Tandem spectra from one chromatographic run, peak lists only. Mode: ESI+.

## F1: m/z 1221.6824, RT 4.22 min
mass/charge | Relative
---: | ---:
197.129 | 0.10
296.194 | 0.37
342.177 | 0.17
455.261 | 0.11
492.313 | 0.20
583.319 | 0.18
827.425 | 0.85
828.427 | 0.38
829.425 | 0.12
849.512 | 0.16
926.492 | 0.16
977.578 | 0.24
978.577 | 0.17
1221.681 | 1.00

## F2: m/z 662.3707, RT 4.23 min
mass/charge | Relative
---: | ---:
147.075 | 0.17
169.133 | 0.25
199.107 | 0.19
229.152 | 0.22
244.130 | 0.24
245.112 | 1.00
296.194 | 0.22
298.175 | 0.18
342.182 | 0.29
344.177 | 0.16
397.241 | 0.26
455.265 | 0.22
496.308 | 0.22
583.320 | 0.29

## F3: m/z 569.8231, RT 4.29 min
mass/charge | Relative
---: | ---:
86.095 | 0.70
110.070 | 0.55
116.069 | 0.67
120.079 | 0.81
127.085 | 0.51
209.092 | 0.52
217.131 | 0.53
227.104 | 0.55
229.153 | 0.64
243.131 | 0.54
245.116 | 1.00
263.137 | 0.65
342.174 | 0.54
358.200 | 0.57

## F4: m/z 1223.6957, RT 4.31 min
mass/charge | Relative
---: | ---:
342.181 | 0.28
344.178 | 0.24
455.263 | 0.25
472.240 | 0.21
583.319 | 0.78
584.319 | 0.24
752.463 | 0.25
880.523 | 0.75
881.525 | 0.68
882.521 | 0.23
926.493 | 1.00
927.491 | 0.69
1025.557 | 0.22
1223.695 | 0.77

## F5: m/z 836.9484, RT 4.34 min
mass/charge | Relative
---: | ---:
119.081 | 0.15
169.133 | 0.22
195.075 | 0.16
197.128 | 0.29
199.107 | 0.20
227.102 | 0.32
230.113 | 1.00
296.196 | 0.28
298.174 | 0.19
331.160 | 0.39
332.161 | 0.14
344.180 | 0.76
345.182 | 0.14
725.415 | 0.23

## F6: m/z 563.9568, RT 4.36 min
mass/charge | Relative
---: | ---:
110.073 | 0.60
129.105 | 0.49
169.061 | 0.53
169.134 | 0.81
197.128 | 0.53
202.117 | 0.40
213.088 | 0.32
217.114 | 0.30
229.155 | 1.00
230.113 | 0.49
245.130 | 0.36
264.131 | 0.36
425.168 | 0.31
546.277 | 0.37

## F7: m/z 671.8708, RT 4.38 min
mass/charge | Relative
---: | ---:
169.133 | 0.67
170.135 | 0.09
197.128 | 1.00
198.130 | 0.16
199.107 | 0.10
199.141 | 0.07
229.118 | 0.11
244.130 | 0.06
296.195 | 0.61
297.198 | 0.11
341.179 | 0.05
344.181 | 0.08
367.267 | 0.08
395.262 | 0.14

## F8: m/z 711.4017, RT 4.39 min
mass/charge | Relative
---: | ---:
120.080 | 0.22
197.127 | 0.20
199.107 | 0.40
215.137 | 0.23
227.100 | 0.41
229.116 | 0.23
229.154 | 0.40
245.117 | 0.20
298.175 | 0.25
344.180 | 1.00
345.187 | 0.22
397.238 | 0.32
496.313 | 0.23
583.322 | 0.30

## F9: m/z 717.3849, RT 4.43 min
mass/charge | Relative
---: | ---:
169.133 | 0.41
197.128 | 0.15
245.113 | 1.00
246.117 | 0.13
292.129 | 0.17
310.138 | 0.29
342.179 | 0.26
381.211 | 0.32
409.206 | 0.55
455.263 | 0.19
480.279 | 0.12
508.275 | 0.28
583.321 | 0.34
584.320 | 0.13

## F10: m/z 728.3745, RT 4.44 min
mass/charge | Relative
---: | ---:
169.133 | 0.86
183.148 | 0.28
197.128 | 0.52
211.137 | 0.23
213.121 | 0.30
229.154 | 0.52
245.112 | 1.00
292.127 | 0.25
310.138 | 0.37
381.211 | 0.65
409.206 | 0.66
480.277 | 0.41
508.273 | 0.60
583.323 | 0.34

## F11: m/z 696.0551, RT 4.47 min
mass/charge | Relative
---: | ---:
200.139 | 0.32
211.145 | 0.11
217.134 | 0.13
228.132 | 0.14
245.113 | 1.00
246.116 | 0.16
296.159 | 0.12
331.160 | 0.13
342.180 | 0.21
428.212 | 0.17
472.292 | 0.12
583.320 | 0.25
584.321 | 0.12
638.349 | 0.20

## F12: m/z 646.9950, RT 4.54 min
mass/charge | Relative
---: | ---:
104.054 | 0.61
110.072 | 0.48
116.072 | 0.53
120.082 | 0.82
195.113 | 0.70
226.118 | 0.63
229.155 | 0.38
230.112 | 0.37
235.118 | 0.67
266.125 | 0.49
331.163 | 0.42
363.178 | 1.00
428.215 | 1.00
429.216 | 0.38

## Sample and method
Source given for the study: environmental samples
Instrument: maXis
Study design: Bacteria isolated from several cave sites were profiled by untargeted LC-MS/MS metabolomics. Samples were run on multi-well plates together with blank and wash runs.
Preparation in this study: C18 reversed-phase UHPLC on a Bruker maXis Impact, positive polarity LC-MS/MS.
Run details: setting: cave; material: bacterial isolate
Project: Cave Bacteria Metabolic Profiling
